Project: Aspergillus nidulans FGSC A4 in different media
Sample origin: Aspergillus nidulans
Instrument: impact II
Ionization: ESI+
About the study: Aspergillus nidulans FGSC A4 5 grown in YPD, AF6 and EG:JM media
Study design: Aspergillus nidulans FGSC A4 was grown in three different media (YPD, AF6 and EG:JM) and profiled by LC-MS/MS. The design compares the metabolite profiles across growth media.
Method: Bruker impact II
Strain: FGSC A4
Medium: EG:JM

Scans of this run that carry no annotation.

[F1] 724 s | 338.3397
121.0956 : 36; 135.1109 : 37; 147.1124 : 20; 177.1598 : 22; 183.9975 : 21; 219.2072 : 20; 220.1270 : 100; 243.2074 : 20; 256.2614 : 22; 261.2186 : 27; 280.2603 : 23; 295.2718 : 27; 296.2918 : 27; 336.2500 : 41

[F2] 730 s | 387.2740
144.1326 : 12; 241.0181 : 23; 282.2765 : 10; 284.2927 : 25; 303.3028 : 13; 321.3135 : 18; 338.3402 : 59; 339.3441 : 17; 341.1967 : 15; 341.3036 : 39; 342.3075 : 8; 383.3706 : 65; 384.3736 : 22; 385.2916 : 100

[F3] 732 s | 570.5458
241.0183 : 4; 283.2609 : 96; 284.2640 : 18; 284.2922 : 6; 311.2925 : 100; 312.2959 : 20; 341.3036 : 11; 342.3069 : 3; 433.2464 : 8; 435.2416 : 6; 570.5472 : 16

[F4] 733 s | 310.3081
121.0958 : 61; 125.0906 : 30; 135.1112 : 79; 139.1061 : 28; 142.1174 : 19; 149.1269 : 47; 153.1222 : 20; 163.1435 : 22; 177.1593 : 18; 226.2490 : 18; 247.2023 : 47; 268.2976 : 100; 270.2770 : 69; 310.3082 : 26

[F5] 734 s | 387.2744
241.0185 : 5; 280.2614 : 4; 282.2766 : 7; 284.2924 : 6; 303.3027 : 6; 321.3135 : 12; 338.3401 : 32; 339.3436 : 8; 341.1974 : 4; 341.3035 : 7; 383.3115 : 6; 383.3700 : 9; 385.2914 : 100; 387.2704 : 4

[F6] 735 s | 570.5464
133.0803 : 5; 177.1072 : 3; 266.2813 : 5; 283.2609 : 98; 284.2639 : 20; 284.2919 : 9; 311.2925 : 100; 312.2958 : 21; 568.5801 : 3; 570.5475 : 16

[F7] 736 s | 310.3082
121.0956 : 34; 135.1112 : 35; 149.0906 : 16; 149.1270 : 33; 155.1006 : 16; 165.1225 : 20; 179.1382 : 18; 247.2021 : 59; 256.2606 : 24; 268.2965 : 50; 270.2767 : 100; 271.2806 : 17; 275.1980 : 16; 310.3084 : 21

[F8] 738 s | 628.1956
223.0598 : 35; 224.0606 : 7; 266.9966 : 20; 280.2615 : 7; 281.0487 : 25; 285.0074 : 10; 299.0594 : 10; 318.2383 : 6; 341.0167 : 19; 355.0687 : 100; 356.0695 : 32; 357.0668 : 20; 359.0273 : 8; 371.1004 : 9

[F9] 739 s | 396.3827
156.1331 : 43; 157.1361 : 4; 158.1489 : 100; 159.1518 : 10; 256.2606 : 61; 257.2643 : 12; 311.2926 : 6; 393.2092 : 4; 394.3677 : 3; 396.3832 : 28

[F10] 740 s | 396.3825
156.1332 : 30; 158.1488 : 100; 159.1522 : 10; 256.2607 : 60; 257.2642 : 12; 311.2928 : 3; 393.2094 : 3; 396.3830 : 28

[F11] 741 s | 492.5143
225.2171 : 3; 239.2334 : 6; 242.2442 : 3; 242.2807 : 3; 254.2812 : 73; 255.2846 : 13; 256.2607 : 9; 268.2973 : 38; 269.3008 : 8; 318.7905 : 3; 478.4994 : 3; 492.5146 : 100

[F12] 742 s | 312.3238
121.0959 : 19; 135.1112 : 18; 149.0908 : 13; 149.1277 : 16; 169.1175 : 16; 247.2025 : 51; 255.2284 : 18; 256.2616 : 23; 268.2614 : 13; 268.2964 : 18; 270.2769 : 58; 271.2802 : 13; 310.3076 : 14; 312.3244 : 100
